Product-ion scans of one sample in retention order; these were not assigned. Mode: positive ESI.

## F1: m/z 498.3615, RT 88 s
124.9996=54
184.0728=999
185.0761=417
186.0783=316
480.3359=79

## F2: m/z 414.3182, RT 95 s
85.1020=43
89.0614=50
121.0664=202
133.0853=67
165.0913=167
183.1060=53
209.1196=38
247.2112=72
263.1324=32
271.1558=999
291.2301=79
293.1767=51
294.1855=156
312.1958=52
397.1956=46
397.2969=899
397.8362=39

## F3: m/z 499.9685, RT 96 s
86.0982=73
104.1067=180
124.9990=151
127.0029=36
161.0149=40
166.0617=163
184.0735=999
185.0774=277
186.0784=209
187.0778=43
313.2758=224
418.3761=108
443.2742=89
444.2687=111
478.3268=369
481.3531=174
496.3424=952
497.3457=360

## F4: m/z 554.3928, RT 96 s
184.0733=126
478.3301=58
496.3405=999
554.3920=105

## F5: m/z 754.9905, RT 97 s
104.1067=59
184.0707=76
386.0604=22
459.2450=139
478.3307=150
496.3382=550
518.3204=673
754.9910=999

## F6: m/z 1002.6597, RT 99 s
104.1076=8
184.0726=9
459.2526=6
478.3384=5
496.3398=54
510.3514=12
518.3233=22
534.2957=9
754.9896=10
910.5383=6
991.6719=97
999.4263=11
1002.6591=999

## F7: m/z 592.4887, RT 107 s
102.1263=33
261.2228=32
277.2173=223
279.2320=590
447.3501=48
449.3660=55
461.3716=53
463.3813=38
473.2653=45
512.4213=34
532.3333=181
533.2652=31
539.4511=79
552.3170=41
557.4542=999
575.4613=81
575.4802=55
592.4871=226

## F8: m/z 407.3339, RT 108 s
89.0607=303
133.0837=131
149.0221=174
167.0361=37
177.1159=38
224.0618=128
239.1486=999
300.0804=99
347.1851=265
347.2087=159
371.2920=164

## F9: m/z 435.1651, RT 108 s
82.9902=121
147.0213=219
165.0316=232
183.0417=526
221.2051=33
229.0022=999
379.0986=106
379.1157=210

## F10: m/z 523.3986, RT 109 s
86.0972=40
104.1079=224
105.1105=58
124.9999=57
184.0739=999
185.0768=288
340.2941=67
505.3494=526
521.6899=51

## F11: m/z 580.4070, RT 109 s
104.1070=39
184.0728=112
504.3438=64
522.3555=999
580.4073=149

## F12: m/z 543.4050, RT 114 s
280.9948=34
325.2061=7
439.1574=11
472.4108=19
483.2000=19
483.2581=7
484.2624=10
487.1657=216
490.4266=16
507.4342=11
526.4594=16
543.4004=999

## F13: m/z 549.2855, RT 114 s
59.0626=129
104.1079=38
105.1119=10
119.0837=7
184.0729=119
185.0771=30
325.2894=6
366.3082=7
435.1653=28
489.2351=8
490.2404=54
491.2343=5
531.3685=43
532.2792=18
547.6080=14
549.2892=999

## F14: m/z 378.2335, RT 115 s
102.1371=33
153.0176=53
249.0697=42
256.9685=220
257.9695=78
318.0288=58
319.1965=999
320.2005=390
325.2018=117
337.1715=198
337.1983=59
337.2103=329
361.1896=154
361.2214=82
361.3046=41
378.2349=238

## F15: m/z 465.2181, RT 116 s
119.0852=97
131.0844=57
167.0622=34
197.0710=119
213.0501=38
220.1237=291
223.1477=87
225.0707=67
235.1478=999
236.1571=36
237.1625=239
259.0112=83
281.1085=131
299.1182=59
313.1353=113
331.1463=549
448.3528=74
465.2190=251

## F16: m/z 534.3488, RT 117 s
104.1060=29
119.0853=303
133.0653=41
263.1283=82
307.1201=29
383.1880=36
397.1584=42
397.2014=60
474.2657=49
475.2694=283
517.2595=945
534.3442=999

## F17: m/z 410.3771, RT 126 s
59.0636=428
71.0875=59
113.1346=49
115.0740=35
149.0237=927
167.0342=94
252.1721=36
261.1452=111
279.1645=111
357.2829=41
375.2510=53
375.2681=52
375.3180=58
393.2273=286
393.2856=63
393.3154=68
410.3730=999

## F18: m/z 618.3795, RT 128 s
88.1132=291
119.0859=9
531.2720=27
618.3765=999

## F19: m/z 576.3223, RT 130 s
88.1133=240
119.0858=79
133.0637=16
263.1257=29
307.1173=11
397.1992=32
411.1799=18
433.1592=11
531.2747=189
576.3233=999

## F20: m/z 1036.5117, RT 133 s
119.0854=35
397.1988=68
531.2734=999
548.2990=455
1036.5059=371

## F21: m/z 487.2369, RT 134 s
85.0668=13
146.9853=17
151.0518=24
179.0040=15
217.0983=93
235.1073=217
236.1451=12
281.0692=173
409.2859=15
416.3430=8
427.2752=24
443.3132=12
443.3333=8
452.3796=20
469.2324=12
487.2383=999

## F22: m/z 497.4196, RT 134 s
104.1075=226
184.0728=634
185.0779=223
199.1697=140
283.1743=139
295.1947=199
317.1100=236
377.1978=999
395.2102=492
437.1965=597
437.2377=358
443.3917=186
455.2119=400
461.4048=332
479.3220=193
479.3391=192
495.7425=147
497.4175=132

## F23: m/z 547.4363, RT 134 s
59.0628=157
146.9818=248
341.3040=111
342.3077=408
364.2934=30
487.2793=147
488.2815=999

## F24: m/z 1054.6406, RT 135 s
184.0729=100
524.3715=999
1054.6348=194

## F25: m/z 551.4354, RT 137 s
119.0858=156
120.0900=123
121.0917=32
134.0696=42
237.1667=69
238.1683=50
265.1365=33
295.1944=999
310.1361=36
313.2050=410
331.2136=41
491.3687=30
533.4569=47
534.2856=844
551.4347=939

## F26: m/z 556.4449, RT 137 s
104.1060=70
223.1702=146
323.2487=70
357.0685=157
371.2238=174
373.1013=170
422.1977=141
436.2297=174
439.2036=82
496.2325=310
497.3008=718
503.4216=140
514.2390=111
521.4171=458
533.1645=90
539.3412=110
539.4216=406
556.4479=999

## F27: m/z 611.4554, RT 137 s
184.0751=31
279.2299=110
280.2347=83
295.1946=995
313.2048=443
313.2388=33
331.2180=54
355.2168=120
403.3677=31
404.3603=45
524.3637=107
540.4495=34
551.4328=999
558.4653=139
569.4386=143
576.4730=452
594.4815=283
611.4612=248

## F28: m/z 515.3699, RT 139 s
247.1694=143
265.1797=238
273.1854=153
291.1903=111
323.2265=142
341.2412=31
395.2500=33
411.1488=34
411.1786=101
434.4120=35
444.3865=58
452.4049=23
453.1777=129
455.1754=35
455.2673=47
473.2005=36
480.4398=36
515.3695=999

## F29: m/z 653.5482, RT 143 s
59.0630=132
104.1075=16
184.0743=32
186.0807=12
524.3691=62
525.3870=10
547.3444=37
563.3298=11
580.2327=16
636.2714=10
636.2938=27
636.3139=11
653.5444=999

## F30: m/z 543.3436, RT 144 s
104.1079=88
162.9480=13
180.9601=7
184.0719=12
240.1001=10
330.2065=7
341.3070=30
447.2142=12
447.2856=12
459.2199=27
477.2265=15
503.2487=18
504.8046=8
506.2992=17
506.3603=135
513.8099=65
541.6199=13
543.3455=999

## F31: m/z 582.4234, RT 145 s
184.0729=108
506.3592=70
524.3711=999
582.4255=111

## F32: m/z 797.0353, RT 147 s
104.1070=50
184.0720=50
386.0652=16
487.2805=79
506.3558=76
524.3746=446
546.3539=464
547.3584=18
797.0407=999

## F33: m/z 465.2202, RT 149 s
119.0865=62
131.0869=46
197.0736=112
205.1005=46
208.1289=56
220.1268=457
222.1430=46
223.1481=180
225.0683=62
235.1481=999
237.1643=220
281.1073=68
299.1219=111
313.1351=117
331.1471=885
347.3079=53
361.1980=34
430.3488=42

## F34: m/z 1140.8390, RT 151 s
487.2813=56
546.3521=999
1140.8322=863

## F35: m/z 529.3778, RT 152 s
86.0799=14
104.1061=25
160.0145=37
305.2310=47
341.3250=29
426.2642=64
469.2577=25
470.3016=290
473.1302=25
493.3972=17
512.3898=116
529.3809=999

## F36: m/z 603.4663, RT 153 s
321.2100=943
323.2783=87
339.2217=265
603.4743=999

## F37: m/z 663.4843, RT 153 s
321.2120=866
339.2233=245
381.2331=94
603.4632=999
663.4871=106

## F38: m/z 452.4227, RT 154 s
89.0607=152
133.0858=217
177.1123=68
239.1492=999
435.3687=483

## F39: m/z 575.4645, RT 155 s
277.2201=37
279.2348=30
295.2287=27
323.2786=61
389.3438=44
403.3503=77
417.3768=53
425.3373=21
425.3502=20
443.3636=22
461.3645=117
475.3741=35
521.4345=21
533.3594=24
539.4515=53
543.4045=37
557.4564=352
575.4703=999

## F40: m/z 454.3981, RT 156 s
89.0605=72
90.0601=13
133.0847=97
134.0893=88
135.0925=48
149.0236=25
177.1123=38
179.1123=38
239.1502=248
240.1537=258
241.1553=274
321.2207=17
391.3582=69
401.3322=76
419.3512=150
437.3595=88
437.3785=287
454.3972=999

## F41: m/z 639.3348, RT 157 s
337.0244=45
338.0270=47
393.0854=31
394.0940=39
395.0938=40
471.1252=30
526.1841=107
527.1875=258
581.2410=43
582.2470=220
583.2491=999
622.3135=160

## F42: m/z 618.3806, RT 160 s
88.1130=341
119.0826=18
263.1278=22
336.2244=18
337.2374=52
338.2366=64
338.2570=24
339.2512=51
340.2501=58
340.2692=18
531.2756=61
616.5063=17
618.3782=999

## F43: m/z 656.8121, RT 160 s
526.1798=60
527.1872=101
582.2440=124
583.2493=429
637.3022=70
639.3104=999
640.3101=59

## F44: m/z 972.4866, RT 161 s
581.2415=171
637.3042=999
638.3079=35
654.3308=281
972.4811=176

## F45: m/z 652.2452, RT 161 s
184.0757=157
579.2378=60
635.2900=999
643.3156=36

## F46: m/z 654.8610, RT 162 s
337.0242=80
393.0866=78
469.1169=45
525.1806=219
526.1825=44
581.2423=703
582.2472=187
637.3042=999
638.3098=501

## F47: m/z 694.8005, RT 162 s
59.0641=78
579.5339=999
581.2404=259
634.4404=192
637.3024=432
656.2811=167
665.2831=91
677.4041=107
686.2944=147
694.8028=360

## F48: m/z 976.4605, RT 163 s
525.1831=63
581.2371=181
582.2477=217
583.2384=58
637.3067=948
638.3065=999
639.3140=395
639.3464=49
640.3221=114
654.3376=230
655.3223=101
656.3409=85
659.2839=696
660.2900=788
661.2945=426
946.0067=107
967.9705=109
976.4672=965

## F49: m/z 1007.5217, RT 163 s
88.1132=40
336.3248=32
354.3354=106
369.2978=60
370.3002=86
371.3029=35
581.2421=139
637.3060=999
638.3141=139
654.3307=235
724.4098=680
725.4245=49
737.2850=38
945.4872=31
947.5144=184
965.5059=52
990.6367=101
1007.5157=94

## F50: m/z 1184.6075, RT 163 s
397.2021=53
531.2744=999
548.2999=88
637.3045=139
654.3331=48
1184.5994=446

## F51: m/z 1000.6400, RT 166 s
151.0962=334
347.3155=389
364.3419=999
525.1780=34
581.2435=48
637.3024=76
1000.6374=388

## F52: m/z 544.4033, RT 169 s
86.0945=33
104.1033=9
119.0901=67
184.0733=24
263.1160=14
270.2469=15
345.1730=16
417.3657=126
435.3722=92
473.4393=111
484.1165=39
491.4339=59
509.4106=60
509.4648=60
527.4428=41
527.4655=142
544.4026=999

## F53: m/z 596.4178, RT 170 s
137.0589=204
279.2355=52
403.3547=758
427.3596=57
468.3592=90
525.4708=98
536.2825=32
543.3660=235
543.4782=209
561.4874=814
579.3891=27
579.4978=182
596.4163=999

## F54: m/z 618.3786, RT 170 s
88.0768=23
88.1130=470
119.0859=20
397.2020=19
531.2755=109
618.3771=999

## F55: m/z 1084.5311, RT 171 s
531.2712=55
553.2566=960
554.2573=999
1084.5205=713

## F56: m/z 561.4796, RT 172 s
104.1088=15
214.2559=6
279.2263=6
285.2637=7
319.2229=11
356.3305=12
457.1467=13
463.3796=37
501.0948=9
502.3043=59
502.4337=14
525.4471=14
525.4787=8
543.4763=53
544.4310=19
544.4654=18
559.4336=20
561.4874=999

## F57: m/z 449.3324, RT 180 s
59.0608=128
59.0684=339
222.9501=132
238.9462=46
289.2622=250
300.9799=51
413.3901=180
431.3417=183
431.4008=999

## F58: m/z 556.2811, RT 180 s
159.0804=172
175.0153=34
223.0643=37
225.0604=40
231.0791=50
283.0493=33
355.0731=63
356.0729=43
357.0700=158
371.1003=63
372.1034=52
373.1000=227
483.1920=91
539.1488=48
539.2557=999
556.2758=154

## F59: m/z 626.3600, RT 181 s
88.1128=170
167.0718=34
167.0911=10
185.2131=8
350.9285=12
433.3708=159
433.4131=5
566.3624=15
591.4614=13
609.3970=131
609.4669=42
626.3629=999

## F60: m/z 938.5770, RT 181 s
119.0850=34
250.1769=65
266.1716=38
391.2967=60
397.1971=92
406.2942=39
408.3127=143
411.1821=48
531.2791=999
548.3076=55
553.2448=145
553.2655=164

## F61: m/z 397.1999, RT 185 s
57.0742=34
101.0639=60
113.1340=79
117.0677=65
119.0848=999
133.0643=34
149.0222=242
150.0249=137
173.0394=59
187.1145=61
256.9619=132
263.1205=73
263.1288=230
276.9463=99
337.2301=82
379.3059=175
380.2079=262
397.1955=610

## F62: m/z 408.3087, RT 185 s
71.0888=39
149.0229=999
149.0506=50
164.1090=47
167.0334=173
178.1271=46
195.1238=47
221.1752=291
222.1866=48
250.1762=663
261.1516=45
266.1725=215
279.1595=59
362.2960=189
391.2856=590
391.3396=55
406.2828=83
408.3074=541

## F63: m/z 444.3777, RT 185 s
59.0621=999
310.2132=102
323.2234=52
323.2398=78
323.9495=182
324.2325=208
381.3606=56
381.3786=85
427.3014=45

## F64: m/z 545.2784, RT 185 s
144.9454=30
165.0296=34
183.0425=129
229.0024=320
379.1075=109
435.1686=999
545.2836=354

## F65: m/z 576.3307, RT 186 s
119.0852=361
133.0647=67
235.1499=35
237.1668=40
263.1318=127
307.1167=81
397.1987=112
411.1812=89
531.2780=999
558.4630=60
576.3309=619

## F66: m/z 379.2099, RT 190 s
55.0558=85
71.0875=133
101.0591=144
149.0223=999
212.2106=42
338.1915=211

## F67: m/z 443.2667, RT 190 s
309.2104=351
323.2256=999
327.2227=102
341.2378=459
359.2480=39
383.2481=314
401.2577=52
443.2661=491

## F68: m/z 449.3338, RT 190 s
59.0632=889
104.9915=173
117.0129=183
147.0309=51
159.0178=53
165.0278=217
243.0164=690
323.2327=76
367.2795=849
375.2451=163
389.2540=582
389.2762=333
389.3420=999
405.2651=170
414.3636=601
417.1496=948
431.3337=350

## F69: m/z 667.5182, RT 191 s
309.2100=169
323.2263=242
327.2234=68
341.2353=112
345.2393=9
359.2499=15
383.2505=52
401.2568=16
607.4980=244
625.4886=13
625.5150=14
667.5192=999

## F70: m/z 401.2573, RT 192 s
67.0606=51
171.0020=41
175.1107=83
289.0694=908
316.9556=56
323.2276=999
341.0905=116
341.2245=58
341.2391=319
343.1857=87
361.2072=119
366.3460=150
383.2557=154

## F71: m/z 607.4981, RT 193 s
165.0910=34
323.2247=918
341.2371=347
359.2399=40
431.3872=77
435.2601=52
547.2366=83
607.4931=999

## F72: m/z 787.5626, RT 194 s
309.2099=165
327.2213=75
383.2455=95
401.2574=53
443.2672=999
461.2773=62
635.4891=84
653.5049=107
667.5187=165
727.5367=402
787.5580=859

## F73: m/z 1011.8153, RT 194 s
653.4999=24
667.5173=776
685.5252=31
727.5376=103
951.7815=34
1011.8099=999

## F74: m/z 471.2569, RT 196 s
413.2610=93
418.3773=28
436.3918=94
471.2549=999

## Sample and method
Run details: method: reversed phase LC-QTOF; run type: pooled QC
Project: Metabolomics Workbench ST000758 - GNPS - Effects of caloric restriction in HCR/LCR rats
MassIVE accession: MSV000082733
